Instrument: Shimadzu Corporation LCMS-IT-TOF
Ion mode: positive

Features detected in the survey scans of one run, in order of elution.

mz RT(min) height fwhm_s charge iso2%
384.941 0.08 2.6e4 10 - -
292.075 0.63 1.2e5 6 - -
195.308 0.65 7.5e4 6 - -
259.008 0.68 6.2e4 8 - -
221.030 0.68 5.8e4 9 - -
455.086 0.70 2.6e4 8 - -
363.039 0.81 8.7e4 5 - -
238.985 0.85 1.2e5 9 - -
393.027 0.85 9.4e4 10 - -
255.640 0.86 8.3e4 6 - -
511.104 0.90 1.9e4 7 - -
423.003 0.95 1.3e5 5 - -
289.372 0.96 2.9e4 7 - -
191.744 0.98 2.6e4 9 - -
220.971 1.00 6.2e4 7 - -
191.785 1.03 2.9e4 7 - -
191.952 1.03 1.9e4 4 - -
323.052 1.11 1.1e5 9 - -
555.148 1.15 2.3e4 6 - -
173.254 1.18 5.5e4 6 - -
388.022 1.26 2.2e4 8 - -
427.041 1.30 2.2e4 9 - -
386.998 1.31 8.6e4 5 - -
321.079 1.38 9.9e4 8 - -
335.048 1.40 4.0e4 7 - -
191.017 1.41 8.3e4 19 - -
383.040 1.43 2.4e4 12 - -
285.451 1.43 1.9e4 6 - -
335.059 1.48 2.9e4 6 - -
342.111 1.50 1.2e5 8 - -
147.030 1.50 5.6e4 6 - -
295.104 1.55 8.1e4 6 - -
303.084 1.56 1.2e5 7 - -
481.073 1.58 1.4e5 6 - -
173.011 1.58 6.0e4 6 - -
623.182 1.58 3.7e4 7 - -
269.428 1.58 3.6e4 5 - -
310.097 1.60 4.0e4 4 - -
291.106 1.60 2.9e4 6 - -
245.001 1.61 4.7e4 18 - -
226.974 1.63 3.9e4 8 - -
173.006 1.73 4.2e4 6 - -
319.062 1.75 8.5e4 5 - -
301.063 1.76 3.2e4 9 - -
494.049 1.78 7.0e4 4 - -
416.969 1.78 2.6e4 6 - -
189.996 1.80 7.0e4 4 - -
188.254 1.80 3.9e4 5 - -
173.011 1.83 4.5e4 15 - -
267.107 1.88 1.3e5 9 - -
191.017 1.90 6.4e4 6 - -
285.998 1.93 5.7e4 5 - -
254.070 1.93 3.6e4 5 - -
381.015 1.96 9.1e4 7 - -
331.059 1.96 5.2e4 8 - -
307.043 2.01 3.3e4 6 - -
191.024 2.01 1.9e4 9 - -
231.994 2.03 8.6e4 10 - -
202.063 2.05 4.8e4 7 - -
345.134 2.06 4.5e4 9 - -
191.017 2.06 4.4e4 12 - -
301.055 2.08 1.4e5 6 - -
288.068 2.10 1.0e5 6 - -
331.065 2.10 8.6e4 5 - -
308.084 2.10 7.0e4 8 - -
194.050 2.18 1.1e5 4 - -
270.027 2.18 8.8e4 9 - -
389.472 2.20 5.2e4 5 - -
191.055 2.30 1.3e5 7 - -
304.102 2.30 7.1e4 9 - -
252.054 2.30 5.0e4 8 - -
631.119 2.31 6.6e4 5 - -
351.035 2.33 3.6e4 5 - -
405.097 2.33 2.1e4 6 - -
205.034 2.35 1.3e5 6 - -
265.092 2.35 1.1e5 5 - -
219.991 2.35 6.2e4 5 - -
238.015 2.36 1.2e5 8 - -
232.028 2.36 9.2e4 4 - -
347.031 2.41 1.3e5 4 - -
173.093 2.41 1.3e5 4 - -
305.093 2.43 3.9e4 4 - -
283.092 2.45 5.8e4 7 - -
205.072 2.48 4.0e4 6 - -
392.064 2.50 5.1e4 6 - -
288.116 2.53 6.4e4 4 - -
289.057 2.56 8.7e4 8 - -
260.991 2.61 5.8e4 6 - -
260.003 2.63 1.4e5 6 - -
278.009 2.63 4.0e4 5 - -
396.035 2.65 1.2e5 9 - -
280.974 2.65 8.7e4 10 - -
328.372 2.65 2.3e4 5 - -
288.122 2.66 1.1e5 12 - -
450.116 2.70 7.4e4 4 - -
490.111 2.71 1.1e5 6 - -
205.031 2.71 9.1e4 5 - -
220.995 2.71 2.9e4 10 - -
259.090 2.71 2.6e4 10 - -
320.095 2.71 2.1e4 9 - -
307.042 2.73 8.3e4 6 - -
226.976 2.73 6.7e4 11 - -
241.044 2.75 3.2e4 8 - -
519.082 2.78 4.5e4 9 - -
238.020 2.80 1.1e5 6 - -
268.052 2.85 1.4e5 9 - -
315.069 2.86 1.1e5 4 - -
326.050 2.86 5.5e4 7 - -
291.015 2.88 1.1e5 4 - -
226.976 2.91 7.2e4 7 - -
373.098 2.96 1.1e5 6 - -
392.121 2.96 3.4e4 4 - -
395.034 2.96 2.6e4 9 - -
216.089 2.98 2.2e4 7 - -
265.090 3.01 4.7e4 9 - -
330.061 3.05 3.2e4 10 - -
250.077 3.08 3.9e4 6 - -
181.035 3.15 5.0e4 5 - -
251.075 3.15 2.6e4 6 - -
269.076 3.18 5.2e4 4 - -
305.049 3.20 6.5e4 9 - -
343.065 3.26 6.9e4 7 - -
338.081 3.28 8.6e4 11 - -
301.375 3.28 2.6e4 6 - -
535.042 3.30 1.1e5 4 - -
248.971 3.30 7.0e4 6 - -
287.036 3.30 5.7e4 8 - -
347.308 3.31 8.4e4 4 - -
300.963 3.31 4.6e4 6 - -
331.068 3.31 3.3e4 7 - -
233.316 3.33 2.6e4 7 - -
205.978 3.36 9.3e4 9 - -
205.298 3.36 2.0e4 17 - -
226.976 3.43 5.2e4 8 - -
308.077 3.43 2.9e4 8 - -
327.022 3.45 3.9e4 6 - -
165.035 3.48 5.2e4 5 - -
205.985 3.50 1.0e5 7 - -
395.024 3.50 4.9e4 6 - -
431.211 3.53 1.0e5 6 - -
408.139 3.56 3.3e4 7 - -
295.096 3.58 4.9e4 12 - -
289.994 3.58 3.4e4 4 - -
277.083 3.68 6.9e4 12 - -
226.976 3.68 4.3e4 22 - -
343.065 3.68 4.1e4 5 - -
433.120 3.68 3.3e4 8 - -
260.023 3.71 1.1e5 5 - -
257.028 3.73 1.3e5 4 - -
233.979 3.75 5.4e4 10 - -
240.014 3.76 6.6e4 7 - -
311.120 3.76 5.9e4 8 - -
305.047 3.80 1.4e5 8 - -
382.018 3.80 6.7e4 9 - -
506.148 3.88 4.5e4 8 - -
382.013 3.93 8.0e4 15 - -
277.083 3.93 4.1e4 6 - -
183.029 3.95 1.2e5 6 - -
246.995 3.95 3.6e4 7 - -
512.072 3.96 1.9e4 7 - -
240.013 4.01 4.6e4 6 - -
299.061 4.03 9.7e4 4 - -
285.062 4.03 8.8e4 6 - -
357.084 4.03 5.4e4 5 - -
417.111 4.03 4.4e4 9 - -
301.378 4.08 4.9e4 5 - -
452.068 4.13 7.5e4 6 - -
189.302 4.13 4.5e4 8 - -
189.238 4.13 4.2e4 21 - -
350.053 4.16 1.0e5 8 - -
426.038 4.20 5.0e4 8 - -
306.081 4.20 2.4e4 8 - -
416.934 4.23 1.3e5 10 - -
329.083 4.25 1.1e5 5 - -
263.079 4.28 7.2e4 5 - -
190.983 4.31 8.0e4 17 - -
274.008 4.35 1.1e5 10 - -
386.053 4.35 6.8e4 5 - -
216.983 4.43 4.1e4 17 - -
386.998 4.43 3.6e4 8 - -
341.087 4.48 1.2e5 6 - -
231.991 4.55 1.0e5 5 - -
366.021 4.61 8.5e4 7 - -
162.027 4.61 3.6e4 6 - -
235.005 4.65 3.9e4 9 - -
262.986 4.66 8.0e4 6 - -
226.975 4.68 4.4e4 22 - -
271.128 4.71 8.6e4 5 - -
271.051 4.71 3.0e4 7 - -
526.061 4.71 1.7e4 8 - -
760.136 4.75 1.3e5 5 - -
358.428 4.75 3.3e4 4 - -
247.278 4.78 5.6e4 7 - -
761.140 4.81 1.1e5 8 - -
380.282 4.81 5.6e4 12 - -
366.011 4.83 1.4e5 6 - -
433.976 4.83 9.9e4 7 - -
304.019 4.85 8.9e4 6 - -
203.001 4.86 3.9e4 6 - -
544.145 4.88 8.0e4 5 - -
